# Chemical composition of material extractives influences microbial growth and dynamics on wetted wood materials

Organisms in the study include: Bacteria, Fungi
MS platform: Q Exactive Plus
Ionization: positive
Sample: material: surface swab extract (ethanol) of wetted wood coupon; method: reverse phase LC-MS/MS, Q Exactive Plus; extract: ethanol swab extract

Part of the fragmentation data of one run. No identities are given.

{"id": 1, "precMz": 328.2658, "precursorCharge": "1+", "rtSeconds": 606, "Mz": [75.026, 93.037, 98.984, 117.073, 286.220, 287.054, 304.229], "int": [100, 9, 39, 9, 10, 20, 4]}

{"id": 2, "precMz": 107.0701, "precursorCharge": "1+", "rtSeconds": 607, "Mz": [63.049, 79.054, 91.054, 93.057], "int": [22, 100, 43, 25]}

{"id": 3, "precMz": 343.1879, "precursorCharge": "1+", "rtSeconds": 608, "Mz": [75.026, 98.984, 105.033, 137.060, 230.081, 231.065, 240.232, 241.236], "int": [31, 10, 6, 11, 8, 17, 100, 7]}

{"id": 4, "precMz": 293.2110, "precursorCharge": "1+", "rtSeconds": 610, "Mz": [115.039, 120.057, 129.018, 157.049], "int": [26, 4, 20, 100]}

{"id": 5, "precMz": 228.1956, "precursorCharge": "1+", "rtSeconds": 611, "Mz": [55.054, 67.054, 69.070, 81.070, 83.085, 93.069, 95.085, 97.101, 101.964, 107.085, 109.101, 119.085, 133.101, 145.929, 147.117, 163.940, 175.148, 193.158], "int": [20, 31, 15, 54, 44, 17, 100, 23, 21, 14, 56, 25, 33, 29, 23, 18, 65, 18]}

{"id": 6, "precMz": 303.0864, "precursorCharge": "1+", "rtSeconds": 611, "Mz": [121.065, 123.044, 137.059, 138.063, 151.039, 151.075, 153.018, 153.054, 163.038, 164.042, 165.055, 167.070, 168.074, 177.054, 285.076, 285.110, 286.219, 303.085], "int": [7, 34, 100, 11, 7, 37, 19, 12, 5, 5, 5, 12, 5, 34, 11, 6, 34, 6]}

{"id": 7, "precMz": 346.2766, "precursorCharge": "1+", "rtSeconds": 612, "Mz": [75.026, 93.037, 117.073, 193.122, 211.132, 230.211, 242.229, 286.219, 287.221, 304.230], "int": [100, 8, 16, 4, 6, 5, 6, 60, 7, 26]}

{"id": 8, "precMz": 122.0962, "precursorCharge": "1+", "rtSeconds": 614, "Mz": [56.965, 61.007, 67.054, 70.013, 79.018, 81.070, 86.025, 95.049, 122.096], "int": [35, 85, 5, 100, 39, 6, 5, 13, 68]}

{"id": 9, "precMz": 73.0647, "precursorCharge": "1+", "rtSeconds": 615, "Mz": [50.605, 51.494, 56.515, 59.629, 62.265, 73.065], "int": [14, 13, 14, 14, 16, 100]}

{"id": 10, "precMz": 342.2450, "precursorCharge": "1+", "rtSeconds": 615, "Mz": [75.026, 93.037, 105.033, 113.861, 117.073, 121.065, 123.044, 137.059, 138.055, 151.075, 161.060, 163.075, 177.054, 203.071, 300.122, 301.138], "int": [100, 5, 5, 4, 8, 4, 23, 19, 5, 87, 30, 8, 6, 8, 61, 8]}

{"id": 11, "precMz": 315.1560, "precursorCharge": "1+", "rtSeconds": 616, "Mz": [91.054, 107.049, 131.049, 137.059, 149.059, 151.039, 153.054, 163.039, 163.075, 191.033, 227.069, 255.064, 259.096, 260.099, 272.067, 287.054, 287.090, 300.061], "int": [14, 18, 11, 38, 13, 14, 39, 18, 10, 15, 16, 19, 100, 10, 10, 19, 29, 13]}

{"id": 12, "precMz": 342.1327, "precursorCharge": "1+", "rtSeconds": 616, "Mz": [75.026, 93.037, 117.073, 123.044, 137.060, 138.055, 140.071, 151.075, 161.060, 176.071, 177.055, 192.065, 194.081, 203.070, 256.209, 285.100, 300.122, 301.133], "int": [54, 5, 10, 11, 21, 17, 4, 46, 37, 14, 22, 5, 13, 5, 4, 15, 100, 4]}

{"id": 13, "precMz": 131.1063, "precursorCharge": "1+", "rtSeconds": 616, "Mz": [72.937, 73.065, 75.026, 77.999, 78.999, 87.004, 88.004, 89.059, 112.967, 113.963, 115.964, 127.979], "int": [6, 4, 7, 10, 14, 9, 20, 5, 6, 100, 35, 9]}

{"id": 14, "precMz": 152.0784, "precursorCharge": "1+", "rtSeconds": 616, "Mz": [73.065, 78.999, 83.996, 88.004, 89.002, 89.060, 91.054, 100.014, 113.964, 115.964, 117.091, 117.959, 121.065, 133.974, 135.101, 138.981, 139.075, 152.080], "int": [100, 26, 10, 27, 9, 55, 10, 13, 15, 48, 19, 12, 44, 10, 34, 11, 11, 12]}

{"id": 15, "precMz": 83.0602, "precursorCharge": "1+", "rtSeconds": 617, "Mz": [55.054, 56.050, 68.955, 80.090, 83.060], "int": [4, 15, 2, 3, 100]}

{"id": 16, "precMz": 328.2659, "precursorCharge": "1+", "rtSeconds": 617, "Mz": [75.026, 93.036, 98.984, 117.073, 286.219, 304.229], "int": [100, 8, 21, 15, 15, 6]}

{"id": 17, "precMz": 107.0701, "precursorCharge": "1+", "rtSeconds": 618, "Mz": [79.054, 91.054, 93.057], "int": [40, 100, 22]}

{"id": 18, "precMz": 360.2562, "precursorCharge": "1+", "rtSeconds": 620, "Mz": [75.026, 117.073, 118.031, 137.060, 151.075, 161.060, 163.075, 164.969, 169.830, 176.824, 177.054, 182.190, 183.174, 194.081, 256.209, 287.055, 300.121, 301.072], "int": [100, 17, 6, 19, 98, 7, 10, 5, 5, 5, 6, 18, 7, 5, 9, 9, 34, 26]}

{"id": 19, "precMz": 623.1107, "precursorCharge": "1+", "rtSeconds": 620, "Mz": [78.930, 98.120, 100.869, 151.075, 187.032, 301.071, 302.072, 322.074, 323.052, 323.088, 404.839, 426.665], "int": [7, 6, 7, 12, 8, 27, 11, 8, 100, 11, 8, 8]}

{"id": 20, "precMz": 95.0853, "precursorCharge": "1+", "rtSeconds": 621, "Mz": [51.972, 53.998, 54.034, 67.054, 95.085], "int": [13, 25, 21, 61, 100]}

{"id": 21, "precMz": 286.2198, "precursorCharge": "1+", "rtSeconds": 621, "Mz": [57.034, 75.026, 137.059, 138.063, 161.060, 209.059, 211.076, 229.086, 230.089, 230.211, 257.081, 258.085, 269.081, 286.217], "int": [6, 6, 100, 18, 7, 6, 12, 70, 41, 4, 14, 6, 8, 5]}

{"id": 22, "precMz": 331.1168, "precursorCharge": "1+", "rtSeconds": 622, "Mz": [91.054, 121.065, 137.059, 147.044, 149.060, 150.063, 177.054, 179.070, 243.101, 271.096, 303.122, 331.118], "int": [4, 10, 5, 6, 100, 5, 17, 22, 8, 8, 7, 7]}

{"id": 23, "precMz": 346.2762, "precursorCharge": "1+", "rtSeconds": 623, "Mz": [75.026, 93.037, 117.073, 242.230, 286.219, 287.222, 304.230], "int": [100, 9, 16, 6, 58, 6, 27]}

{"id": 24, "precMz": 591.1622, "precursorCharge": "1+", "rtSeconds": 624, "Mz": [107.870, 109.042, 125.096, 137.059, 151.076, 171.101, 227.128, 245.139, 289.897, 291.062, 292.065, 301.071, 398.176, 457.846, 459.969], "int": [4, 4, 5, 7, 11, 5, 6, 6, 5, 100, 10, 18, 5, 4, 5]}

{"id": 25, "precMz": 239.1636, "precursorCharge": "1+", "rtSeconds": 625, "Mz": [59.049, 105.033, 113.964, 163.075, 164.001, 173.006, 177.999, 178.017, 185.017, 187.004, 187.022, 194.012, 196.009, 198.013, 199.014, 200.024, 203.017, 205.015], "int": [13, 45, 22, 27, 16, 24, 58, 11, 9, 100, 20, 10, 99, 13, 13, 11, 10, 13]}

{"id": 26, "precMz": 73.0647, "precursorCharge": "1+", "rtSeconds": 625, "Mz": [60.223, 73.065], "int": [12, 100]}

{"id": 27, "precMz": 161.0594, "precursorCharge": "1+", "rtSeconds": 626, "Mz": [75.026, 92.052, 105.069, 118.032, 133.064, 161.060], "int": [25, 23, 6, 34, 28, 100]}

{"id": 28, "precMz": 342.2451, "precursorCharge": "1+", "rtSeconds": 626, "Mz": [75.026, 93.037, 117.073, 256.209, 301.070, 301.141, 302.074], "int": [76, 4, 14, 5, 100, 10, 16]}

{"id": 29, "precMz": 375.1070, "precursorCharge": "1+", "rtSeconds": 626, "Mz": [50.930, 75.026, 87.892, 88.098, 95.085, 107.085, 137.059, 151.075, 152.078, 298.316, 301.070, 342.075, 360.084, 375.106], "int": [5, 11, 6, 6, 8, 8, 6, 81, 10, 7, 6, 14, 14, 100]}

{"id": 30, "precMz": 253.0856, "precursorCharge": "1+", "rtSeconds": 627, "Mz": [95.086, 98.984, 121.101, 161.007, 170.012, 179.017, 179.033, 188.023, 188.039, 197.028, 213.147, 253.086], "int": [2, 2, 2, 2, 7, 12, 3, 7, 2, 3, 2, 100]}

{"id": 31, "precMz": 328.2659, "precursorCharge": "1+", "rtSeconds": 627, "Mz": [75.026, 89.042, 93.036, 98.984, 117.073, 181.049, 286.219, 304.229], "int": [100, 4, 9, 28, 15, 12, 17, 8]}

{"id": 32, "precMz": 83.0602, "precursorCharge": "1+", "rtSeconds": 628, "Mz": [55.054, 56.050, 59.049, 73.995, 83.060], "int": [4, 16, 3, 2, 100]}

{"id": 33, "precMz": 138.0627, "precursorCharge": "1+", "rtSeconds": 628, "Mz": [56.942, 56.965, 77.061, 79.054, 81.070, 83.049, 93.070, 94.041, 95.049, 95.085, 97.065, 100.997, 109.065, 110.068, 111.044, 113.964, 138.063], "int": [8, 17, 5, 26, 30, 8, 5, 8, 8, 7, 6, 6, 100, 21, 10, 24, 87]}

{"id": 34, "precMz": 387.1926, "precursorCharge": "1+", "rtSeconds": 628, "Mz": [71.049, 83.049, 93.070, 137.059, 169.985, 175.015, 231.077, 275.067, 303.700, 331.130], "int": [7, 9, 5, 4, 5, 67, 8, 16, 4, 100]}

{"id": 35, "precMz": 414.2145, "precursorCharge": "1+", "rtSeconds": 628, "Mz": [74.942, 80.964, 107.085, 109.101, 119.085, 123.079, 174.893, 267.123, 354.808, 372.129, 414.215], "int": [3, 4, 4, 4, 4, 4, 4, 15, 5, 4, 100]}

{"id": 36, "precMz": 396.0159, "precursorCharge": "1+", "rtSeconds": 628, "Mz": [75.026, 377.263, 378.265, 379.268], "int": [7, 18, 100, 14]}

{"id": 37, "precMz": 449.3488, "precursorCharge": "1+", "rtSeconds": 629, "Mz": [74.096, 137.060, 151.075, 325.016, 326.018, 376.259], "int": [100, 4, 11, 17, 6, 20]}

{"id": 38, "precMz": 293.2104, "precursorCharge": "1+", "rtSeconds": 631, "Mz": [115.039, 129.018, 157.049, 171.138], "int": [19, 17, 100, 65]}

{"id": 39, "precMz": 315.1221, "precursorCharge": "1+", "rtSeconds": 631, "Mz": [91.054, 92.057, 124.052, 137.060, 149.023, 149.059, 151.039, 165.054, 167.070, 177.055, 191.070, 269.080, 273.112, 274.115, 282.052, 299.054, 300.063, 315.121], "int": [27, 11, 6, 72, 10, 23, 91, 30, 16, 33, 35, 5, 100, 6, 18, 5, 24, 8]}

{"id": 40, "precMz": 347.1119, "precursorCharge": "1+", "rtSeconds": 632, "Mz": [75.026, 76.026, 93.037, 107.049, 117.073, 137.060, 165.054, 166.058, 167.070, 179.070, 193.049, 286.219, 287.221, 304.230, 305.233, 347.111], "int": [77, 5, 7, 10, 10, 11, 100, 6, 39, 12, 18, 39, 13, 13, 4, 5]}

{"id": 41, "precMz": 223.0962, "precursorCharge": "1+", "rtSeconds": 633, "Mz": [72.937, 96.972, 97.969, 113.963, 137.964, 138.972, 140.961, 141.958, 149.023, 150.027, 159.946, 177.054, 182.962], "int": [5, 7, 26, 60, 16, 5, 12, 63, 100, 5, 6, 8, 6]}

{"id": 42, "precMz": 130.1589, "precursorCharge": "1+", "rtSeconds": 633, "Mz": [72.937, 77.999, 87.004, 89.060, 111.968, 112.967, 113.964, 127.979, 130.159], "int": [5, 10, 12, 5, 5, 14, 100, 9, 6]}

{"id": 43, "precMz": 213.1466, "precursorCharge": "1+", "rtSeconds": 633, "Mz": [81.070, 88.075, 94.065, 95.085, 109.102, 121.101, 131.930, 172.169, 213.147], "int": [8, 4, 12, 13, 4, 5, 38, 100, 16]}

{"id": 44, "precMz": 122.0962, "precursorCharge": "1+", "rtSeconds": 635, "Mz": [56.965, 61.007, 70.013, 77.020, 77.999, 79.018, 79.054, 80.049, 81.070, 86.025, 93.070, 95.049, 122.096], "int": [13, 25, 32, 1, 2, 19, 2, 2, 3, 2, 2, 7, 100]}

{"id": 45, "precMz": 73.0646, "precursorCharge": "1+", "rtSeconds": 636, "Mz": [55.555, 73.065], "int": [12, 100]}

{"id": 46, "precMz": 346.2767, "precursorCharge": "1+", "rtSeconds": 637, "Mz": [75.026, 93.037, 117.073, 137.060, 165.054, 167.070, 179.070, 193.049, 242.229, 286.219, 287.221, 304.230], "int": [100, 6, 13, 5, 39, 15, 5, 7, 4, 59, 6, 17]}

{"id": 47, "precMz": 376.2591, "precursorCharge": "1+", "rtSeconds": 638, "Mz": [75.026, 95.085, 99.928, 118.032, 202.028, 224.238, 226.216, 227.220, 249.245, 256.209, 293.186, 302.187, 376.259], "int": [39, 6, 4, 9, 4, 5, 100, 8, 5, 10, 5, 21, 90]}

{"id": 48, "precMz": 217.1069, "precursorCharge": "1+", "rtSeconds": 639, "Mz": [55.054, 67.054, 69.070, 83.049, 101.060, 107.085, 111.044, 111.117, 135.926, 155.070, 156.074, 173.081, 199.095, 211.099, 217.105], "int": [4, 5, 9, 25, 7, 5, 44, 4, 7, 95, 5, 78, 4, 4, 100]}

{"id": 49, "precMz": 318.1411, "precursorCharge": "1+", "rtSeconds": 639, "Mz": [75.026, 107.049, 137.060, 138.063, 151.039, 151.075, 161.060, 165.054, 167.070, 243.101, 256.209], "int": [10, 20, 100, 14, 10, 23, 11, 29, 41, 9, 11]}

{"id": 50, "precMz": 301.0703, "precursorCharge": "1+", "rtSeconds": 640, "Mz": [75.026, 107.049, 108.052, 137.059, 149.059, 153.054, 163.039, 167.034, 177.055, 241.085, 243.102, 244.105, 245.082, 245.108, 255.064, 283.059, 283.095, 301.070], "int": [1, 3, 1, 4, 1, 18, 1, 5, 3, 1, 1, 8, 2, 1, 1, 1, 1, 100]}

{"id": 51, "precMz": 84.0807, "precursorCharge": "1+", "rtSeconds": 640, "Mz": [56.050, 84.081], "int": [41, 100]}

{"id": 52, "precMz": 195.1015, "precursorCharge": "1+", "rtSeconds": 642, "Mz": [72.937, 89.060, 95.049, 112.966, 113.963, 127.979, 167.070], "int": [12, 6, 5, 16, 100, 4, 8]}

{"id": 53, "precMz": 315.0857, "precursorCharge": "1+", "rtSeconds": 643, "Mz": [91.054, 92.057, 105.033, 107.049, 137.059, 149.060, 161.059, 167.070, 283.059, 300.063, 315.086], "int": [8, 5, 15, 5, 9, 100, 4, 10, 6, 9, 64]}

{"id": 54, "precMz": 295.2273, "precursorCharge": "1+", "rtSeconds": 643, "Mz": [57.070, 111.007, 115.039, 129.019, 149.023, 157.049, 158.053, 171.138, 221.045], "int": [6, 4, 23, 14, 6, 100, 9, 43, 7]}

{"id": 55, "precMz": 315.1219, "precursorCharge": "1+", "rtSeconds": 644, "Mz": [91.054, 105.033, 149.060, 150.063, 167.070, 300.061], "int": [5, 15, 100, 5, 5, 5]}

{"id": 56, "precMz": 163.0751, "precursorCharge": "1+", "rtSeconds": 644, "Mz": [55.054, 57.070, 89.059, 105.033, 107.129, 110.871, 123.044, 136.901, 137.868, 145.064, 163.075], "int": [19, 30, 47, 100, 4, 4, 5, 5, 5, 12, 57]}

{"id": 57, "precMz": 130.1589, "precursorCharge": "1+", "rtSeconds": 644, "Mz": [68.993, 72.937, 77.999, 87.004, 89.060, 111.968, 112.967, 113.963, 127.979, 130.159], "int": [4, 6, 13, 9, 6, 5, 16, 100, 8, 6]}

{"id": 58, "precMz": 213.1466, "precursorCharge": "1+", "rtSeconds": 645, "Mz": [67.054, 80.053, 81.070, 112.096, 113.940, 130.933, 131.930, 135.116, 154.967, 172.170, 199.167, 213.146], "int": [6, 6, 15, 7, 9, 15, 100, 9, 10, 42, 8, 51]}

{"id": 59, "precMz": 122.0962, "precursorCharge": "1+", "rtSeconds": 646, "Mz": [56.965, 61.007, 70.013, 79.018, 79.054, 81.070, 83.966, 95.049, 103.956, 122.096], "int": [9, 21, 35, 14, 2, 4, 1, 12, 2, 100]}

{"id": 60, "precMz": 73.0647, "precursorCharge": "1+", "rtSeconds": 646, "Mz": [64.121, 73.065, 73.068], "int": [15, 100, 16]}

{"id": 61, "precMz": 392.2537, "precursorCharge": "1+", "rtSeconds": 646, "Mz": [57.070, 75.026, 117.072, 137.059, 149.023, 150.027, 207.113, 286.221, 308.196, 374.240], "int": [8, 26, 7, 14, 100, 7, 7, 7, 27, 8]}

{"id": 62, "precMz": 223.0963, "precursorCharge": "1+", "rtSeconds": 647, "Mz": [72.937, 95.049, 96.972, 97.969, 112.967, 113.964, 129.138, 137.964, 138.972, 140.961, 141.935, 141.958, 149.023, 150.027, 156.983, 159.946, 177.055, 182.961], "int": [5, 5, 8, 23, 4, 52, 11, 26, 9, 15, 4, 56, 100, 6, 5, 9, 10, 11]}

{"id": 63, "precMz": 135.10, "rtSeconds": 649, "Mz": [73.065, 74.068, 89.060], "int": [100, 5, 23]}

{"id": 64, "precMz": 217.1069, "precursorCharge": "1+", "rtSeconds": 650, "Mz": [69.070, 83.049, 101.060, 111.044, 155.070, 173.081, 199.096, 217.106], "int": [5, 25, 9, 52, 100, 71, 9, 78]}

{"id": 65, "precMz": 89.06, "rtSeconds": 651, "Mz": [70.065, 72.044, 72.081], "int": [96, 100, 72]}

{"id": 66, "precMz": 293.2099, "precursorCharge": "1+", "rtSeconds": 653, "Mz": [115.039, 129.018, 157.049, 171.138, 221.117, 237.112, 293.211], "int": [21, 14, 100, 24, 21, 5, 29]}

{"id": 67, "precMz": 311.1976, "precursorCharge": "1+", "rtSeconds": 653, "Mz": [57.070, 98.984, 143.010, 149.130, 167.060, 199.073, 201.950, 293.210], "int": [19, 100, 9, 5, 4, 24, 4, 37]}

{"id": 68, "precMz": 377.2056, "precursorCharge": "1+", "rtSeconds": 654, "Mz": [75.026, 93.036, 100.112, 107.958, 115.057, 118.031, 136.042, 146.981, 164.177, 200.200, 221.055, 224.239, 256.209, 274.220, 277.118, 286.219, 304.232, 377.207], "int": [100, 7, 9, 7, 7, 66, 10, 15, 7, 8, 8, 10, 75, 36, 26, 32, 25, 29]}

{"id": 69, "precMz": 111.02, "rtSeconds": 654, "Mz": [68.886, 69.044, 69.070, 72.937, 77.999, 78.999, 87.004], "int": [51, 53, 53, 100, 77, 76, 89]}

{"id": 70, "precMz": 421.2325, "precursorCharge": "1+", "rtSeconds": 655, "Mz": [75.026, 79.954, 141.088, 146.982, 149.045, 197.033, 203.045, 221.055, 248.911, 256.851, 272.311, 321.142, 332.883, 339.029, 380.437, 421.231], "int": [44, 7, 7, 100, 40, 8, 10, 44, 8, 7, 8, 89, 7, 60, 7, 51]}

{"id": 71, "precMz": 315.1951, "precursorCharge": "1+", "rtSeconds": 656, "Mz": [91.054, 92.057, 105.033, 107.049, 108.052, 116.070, 137.060, 149.022, 149.059, 150.026, 167.070, 187.111, 198.081, 205.896, 213.127, 269.188, 315.196], "int": [44, 27, 6, 20, 8, 28, 5, 17, 74, 9, 6, 100, 4, 5, 5, 4, 25]}

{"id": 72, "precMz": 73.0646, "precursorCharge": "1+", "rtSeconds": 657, "Mz": [57.062, 73.065], "int": [18, 100]}

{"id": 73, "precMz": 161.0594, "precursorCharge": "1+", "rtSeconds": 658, "Mz": [50.025, 75.026, 92.052, 118.032, 119.957, 133.064, 161.060], "int": [5, 44, 26, 51, 8, 43, 100]}

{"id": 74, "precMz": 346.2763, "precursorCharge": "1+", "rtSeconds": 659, "Mz": [75.026, 93.037, 117.073, 242.229, 286.219, 287.221, 304.230], "int": [100, 7, 14, 5, 61, 7, 21]}
